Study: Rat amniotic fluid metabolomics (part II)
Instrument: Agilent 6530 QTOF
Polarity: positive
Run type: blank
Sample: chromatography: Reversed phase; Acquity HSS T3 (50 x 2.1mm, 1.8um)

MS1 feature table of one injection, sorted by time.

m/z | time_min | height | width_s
841.591 | 25.62 | 5.7e3 | 6
842.080 | 25.62 | 5.4e3 | 6
415.783 | 25.62 | 3.7e3 | 7
415.779 | 25.63 | 3.8e3 | 8
836.099 | 25.63 | 3.6e3 | 8
860.611 | 25.64 | 2.3e4 | 7
438.792 | 25.64 | 1.3e4 | 6
619.291 | 25.64 | 3.8e3 | 8
821.112 | 25.65 | 3.7e3 | 7
819.111 | 25.65 | 2.5e4 | 6
818.121 | 25.65 | 6.5e3 | 6
127.969 | 25.65 | 4.4e3 | 5
844.118 | 25.66 | 4.5e3 | 5
828.098 | 25.67 | 4.1e3 | 7
853.101 | 25.67 | 3.8e3 | 7
832.624 | 25.68 | 5.8e3 | 4
823.120 | 25.68 | 5.0e3 | 6
822.112 | 25.68 | 4.5e3 | 9
822.632 | 25.69 | 2.1e4 | 10
836.121 | 25.69 | 4.6e3 | 5
434.298 | 25.70 | 1.7e4 | 6
430.795 | 25.70 | 8.8e3 | 8
864.629 | 25.70 | 5.6e3 | 6
906.587 | 25.70 | 4.8e3 | 9
840.121 | 25.70 | 4.0e3 | 5
895.619 | 25.70 | 1.1e4 | 7
435.295 | 25.71 | 9.2e3 | 7
844.618 | 25.74 | 2.7e4 | 10
807.628 | 25.74 | 1.2e4 | 8
818.610 | 25.75 | 1.3e4 | 11
721.560 | 25.75 | 6.2e3 | 7
780.556 | 25.75 | 5.2e3 | 17
868.603 | 25.75 | 4.9e3 | 6
786.623 | 25.76 | 6.2e3 | 7
893.710 | 25.76 | 4.7e3 | 7
853.669 | 25.76 | 3.7e3 | 2
689.510 | 25.77 | 1.6e4 | 5
782.573 | 25.77 | 5.9e3 | 22
848.621 | 25.77 | 4.7e3 | 10
575.503 | 25.78 | 2.1e4 | 4
316.234 | 25.78 | 1.7e4 | 5
610.540 | 25.78 | 1.3e4 | 4
677.466 | 25.78 | 6.3e3 | 5
127.982 | 25.78 | 5.0e3 | 6
313.273 | 25.78 | 4.2e3 | 6
639.558 | 25.78 | 4.0e3 | 3
783.600 | 25.78 | 3.6e3 | 7
638.570 | 25.79 | 8.9e3 | 5
127.956 | 25.79 | 7.1e3 | 6
631.468 | 25.79 | 5.5e3 | 5
624.556 | 25.79 | 4.6e3 | 5
799.643 | 25.80 | 4.3e3 | 8
144.979 | 25.80 | 3.9e3 | 13
101.965 | 25.80 | 9.3e3 | 28
188.977 | 25.81 | 4.7e3 | 25
941.718 | 25.81 | 4.6e3 | 20
832.604 | 25.83 | 5.5e3 | 14
145.955 | 25.85 | 2.3e4 | 27
894.606 | 25.85 | 5.8e3 | 7
435.797 | 25.85 | 3.7e3 | 9
773.652 | 25.85 | 2.7e4 | 8
406.303 | 25.85 | 2.1e4 | 7
904.594 | 25.86 | 4.1e3 | 7
144.976 | 25.86 | 3.9e3 | 4
896.588 | 25.86 | 3.6e3 | 7
426.793 | 25.87 | 2.4e4 | 8
809.629 | 25.87 | 7.7e3 | 8
787.654 | 25.87 | 4.0e3 | 6
139.987 | 25.88 | 3.7e3 | 23
886.624 | 25.89 | 5.3e3 | 8
438.795 | 25.90 | 3.8e3 | 7
140.995 | 25.91 | 1.9e4 | 27
174.957 | 25.92 | 9.3e3 | 21
428.296 | 25.92 | 4.7e3 | 8
878.615 | 25.92 | 4.7e3 | 7
99.970 | 25.93 | 2.3e4 | 27
176.953 | 25.93 | 6.0e3 | 21
879.620 | 25.93 | 4.4e3 | 5
419.311 | 25.94 | 2.5e4 | 6
806.640 | 25.94 | 1.1e4 | 6
185.992 | 25.94 | 4.3e3 | 4
820.619 | 25.95 | 1.9e4 | 6
418.795 | 25.95 | 4.8e3 | 6
185.990 | 25.95 | 4.4e3 | 26
870.635 | 25.95 | 2.3e4 | 5
603.502 | 25.95 | 1.6e4 | 6
142.991 | 25.95 | 7.4e3 | 27
443.804 | 25.95 | 5.5e3 | 6
155.003 | 25.95 | 4.9e3 | 24
418.800 | 25.95 | 4.3e3 | 6
905.736 | 25.95 | 3.9e3 | 2
159.983 | 25.95 | 3.9e3 | 23
185.108 | 25.95 | 3.8e3 | 19
186.981 | 25.96 | 2.3e4 | 27
214.918 | 25.96 | 4.5e3 | 44
147.955 | 25.96 | 4.0e3 | 29
943.731 | 25.96 | 3.8e3 | 20
855.734 | 25.96 | 3.6e3 | 20
917.719 | 25.97 | 6.1e3 | 13
935.730 | 25.98 | 3.7e3 | 8
